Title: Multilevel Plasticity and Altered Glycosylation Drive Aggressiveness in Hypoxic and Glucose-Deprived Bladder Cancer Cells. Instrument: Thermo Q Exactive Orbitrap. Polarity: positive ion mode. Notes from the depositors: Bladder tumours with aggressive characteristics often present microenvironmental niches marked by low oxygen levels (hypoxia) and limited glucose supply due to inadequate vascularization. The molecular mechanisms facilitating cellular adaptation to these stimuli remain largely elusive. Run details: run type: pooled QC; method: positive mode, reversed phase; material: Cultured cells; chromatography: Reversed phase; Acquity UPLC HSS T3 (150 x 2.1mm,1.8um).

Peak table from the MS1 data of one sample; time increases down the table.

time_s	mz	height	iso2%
2	83.0394	6.5e4	-
8	122.0280	5.8e4	-
8	132.9766	4.2e4	-
9	219.0312	4.9e4	-
10	178.9906	5.9e4	-
11	113.9961	1.4e5	-
13	130.9711	6.8e4	-
14	164.1069	4.9e4	-
15	249.9701	5.5e4	-
15	130.9624	5.5e4	-
17	99.0141	2.6e5	-
17	136.0171	1.5e5	-
17	90.0089	1.1e5	-
17	130.9715	6.4e4	-
17	184.9855	6.4e4	-
17	130.0433	5.8e4	-
17	96.9611	5.4e4	-
17	175.0276	4.5e4	-
18	119.0494	6.5e4	-
18	172.1120	6.1e4	-
18	119.0398	6.1e4	-
18	209.1536	4.9e4	-
19	135.1015	6.2e4	-
19	229.0393	5.7e4	-
19	157.0110	5.5e4	-
19	149.0294	5.4e4	-
20	134.0966	4.8e4	-
20	123.0233	4.6e4	-
22	141.9644	1.4e5	-
22	302.1441	5.9e4	-
22	90.0748	5.5e4	-
22	98.5157	5.3e4	-
22	149.0448	5.0e4	-
23	97.0289	5.8e4	-
23	211.1690	5.2e4	-
24	172.1694	6.1e4	-
24	143.9625	5.9e4	-
26	92.5228	6.4e4	-
26	115.9680	4.8e4	-
27	132.0807	5.7e4	-
